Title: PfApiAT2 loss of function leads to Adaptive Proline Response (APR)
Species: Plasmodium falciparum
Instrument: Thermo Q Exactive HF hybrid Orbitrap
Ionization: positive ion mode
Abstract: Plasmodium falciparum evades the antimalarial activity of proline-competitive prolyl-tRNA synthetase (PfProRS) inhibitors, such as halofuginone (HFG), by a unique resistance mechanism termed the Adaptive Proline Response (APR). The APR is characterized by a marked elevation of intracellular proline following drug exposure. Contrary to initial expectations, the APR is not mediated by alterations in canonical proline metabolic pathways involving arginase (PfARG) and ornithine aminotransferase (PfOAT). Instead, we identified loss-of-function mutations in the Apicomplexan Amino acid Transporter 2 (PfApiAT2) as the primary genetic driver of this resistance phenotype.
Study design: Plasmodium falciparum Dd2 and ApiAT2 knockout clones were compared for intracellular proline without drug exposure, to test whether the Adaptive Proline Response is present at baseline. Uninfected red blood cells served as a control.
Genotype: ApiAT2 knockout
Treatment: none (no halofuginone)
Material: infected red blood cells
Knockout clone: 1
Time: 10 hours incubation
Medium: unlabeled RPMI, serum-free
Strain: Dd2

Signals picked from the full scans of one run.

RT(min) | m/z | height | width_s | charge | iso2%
5.02 | 589.519 | 1.6e6 | 3 | 1 | -
5.02 | 773.530 | 1.6e6 | 3 | 1 | -
5.02 | 563.503 | 1.5e6 | 3 | 1 | 7
5.02 | 764.542 | 1.5e6 | 3 | - | -
5.02 | 749.531 | 1.4e6 | 3 | 1 | 14
5.02 | 591.534 | 1.4e6 | 3 | 1 | -
5.02 | 767.561 | 1.0e6 | 3 | 1 | -
5.02 | 769.499 | 7.1e5 | 3 | 1 | -
5.02 | 587.503 | 5.7e5 | 3 | 1 | -
5.02 | 337.273 | 5.1e5 | 4 | 1 | -
5.02 | 340.292 | 3.9e5 | 4 | - | -
5.02 | 493.292 | 3.5e5 | 3 | 1 | -
5.02 | 613.517 | 3.4e5 | 3 | - | -
5.02 | 379.296 | 3.2e5 | 2 | - | -
5.02 | 561.487 | 2.9e5 | 3 | - | -
5.02 | 549.488 | 2.0e6 | 3 | - | -
5.02 | 762.526 | 5.9e5 | 3 | 1 | -
5.02 | 493.388 | 4.3e5 | 3 | 1 | -
5.02 | 475.282 | 2.9e5 | 3 | - | -
5.03 | 747.516 | 1.1e6 | 3 | 1 | -
5.03 | 467.373 | 4.4e5 | 3 | 1 | -
5.03 | 669.179 | 2.2e6 | 3 | 1 | 33
5.03 | 794.587 | 1.2e6 | 3 | 1 | 12
5.03 | 654.149 | 3.0e5 | 3 | - | -
5.05 | 652.151 | 7.3e5 | 3 | 1 | -
5.05 | 711.200 | 1.0e6 | 5 | 1 | 37
5.05 | 98.512 | 6.6e5 | 3 | - | -
5.05 | 110.020 | 3.9e5 | 3 | - | -
5.05 | 104.107 | 1.0e6 | 1 | - | -
5.05 | 182.104 | 9.0e5 | 3 | - | -
5.05 | 269.088 | 5.2e5 | 3 | - | -
5.05 | 168.065 | 3.9e5 | 4 | - | -
5.05 | 150.055 | 3.7e5 | 2 | - | -
5.06 | 651.144 | 1.0e6 | 2 | - | -
5.06 | 396.323 | 5.8e5 | 3 | 1 | -
5.06 | 674.134 | 4.7e5 | 23 | - | -
5.06 | 725.241 | 4.3e5 | 5 | 1 | 42
5.06 | 695.214 | 4.1e5 | 4 | 1 | -
5.06 | 167.154 | 3.7e5 | 15 | - | -
5.06 | 103.131 | 3.4e5 | 9 | - | -
5.06 | 573.358 | 1.1e6 | 3 | 2 | -
5.06 | 118.065 | 8.4e5 | 1 | - | -
5.06 | 449.148 | 4.6e5 | 2 | 1 | -
5.06 | 143.154 | 4.5e5 | 13 | - | -
5.06 | 466.175 | 4.1e5 | 3 | 1 | -
5.07 | 171.185 | 4.2e5 | 14 | - | -
5.07 | 351.265 | 6.8e5 | 4 | 1 | -
5.08 | 139.123 | 3.0e5 | 10 | - | -
5.09 | 100.112 | 3.4e5 | 19 | - | -
5.10 | 268.104 | 9.0e5 | 8 | 1 | -
5.10 | 184.985 | 3.6e5 | 2 | - | -
5.11 | 118.065 | 9.0e5 | 5 | - | -
5.11 | 425.269 | 5.8e5 | 5 | 2 | -
5.11 | 334.310 | 2.8e6 | 6 | 1 | -
5.11 | 499.314 | 1.8e6 | 5 | 2 | -
5.11 | 284.331 | 9.0e5 | 5 | - | -
5.12 | 159.027 | 3.1e5 | 8 | - | -
5.13 | 483.878 | 4.1e5 | 6 | - | -
5.13 | 98.984 | 3.8e5 | 3 | - | -
5.14 | 141.958 | 8.4e5 | 8 | - | -
5.14 | 368.292 | 7.8e5 | 4 | 1 | -
5.14 | 323.234 | 1.6e6 | 3 | 1 | -
5.14 | 155.047 | 3.7e5 | 3 | - | -
5.15 | 483.376 | 8.2e5 | 6 | 1 | -
5.17 | 214.079 | 3.5e5 | 45 | - | -
5.19 | 586.300 | 3.1e5 | 3 | - | -
5.20 | 469.360 | 3.7e5 | 6 | 2 | -
5.20 | 230.140 | 1.7e6 | 25 | - | -
5.20 | 141.958 | 1.1e6 | 4 | - | -
5.20 | 75.100 | 7.2e5 | 2 | - | -
5.21 | 595.371 | 1.3e6 | 6 | 2 | -
5.23 | 118.065 | 9.5e5 | 6 | - | -
5.24 | 75.100 | 6.5e5 | 1 | - | -
5.25 | 118.065 | 8.6e5 | 2 | - | -
5.27 | 521.327 | 2.4e6 | 9 | 2 | -
5.27 | 300.201 | 5.2e5 | 10 | 1 | -
5.27 | 283.175 | 5.0e5 | 10 | - | -
5.29 | 447.282 | 1.3e6 | 6 | 2 | -
5.29 | 505.389 | 1.1e6 | 6 | 1 | -
5.30 | 505.891 | 5.8e5 | 6 | - | -
5.33 | 118.065 | 8.7e5 | 5 | - | -
5.33 | 172.956 | 8.1e5 | 3 | - | -
5.34 | 131.930 | 3.0e6 | 1 | - | -
5.34 | 124.087 | 2.8e6 | 16 | - | -
5.34 | 159.969 | 2.8e6 | 1 | - | -
5.34 | 113.964 | 2.2e6 | 1 | - | -
5.34 | 110.020 | 1.7e6 | 1 | - | -
5.34 | 174.953 | 1.3e6 | 1 | - | -
5.34 | 184.985 | 1.1e6 | 1 | - | -
5.34 | 133.927 | 9.3e5 | 1 | - | -
5.34 | 149.940 | 8.5e5 | 1 | - | -
5.34 | 143.959 | 6.0e5 | 1 | - | -
5.34 | 99.512 | 6.0e5 | 1 | - | -
5.34 | 144.982 | 5.6e5 | 3 | - | -
5.34 | 213.983 | 5.6e5 | 3 | - | -
5.34 | 111.020 | 5.3e5 | 1 | - | -
5.34 | 174.957 | 5.1e5 | 1 | - | -
5.34 | 138.995 | 5.0e5 | 1 | - | -
5.34 | 139.963 | 4.9e5 | 1 | - | -
5.34 | 139.988 | 4.9e5 | 1 | - | -
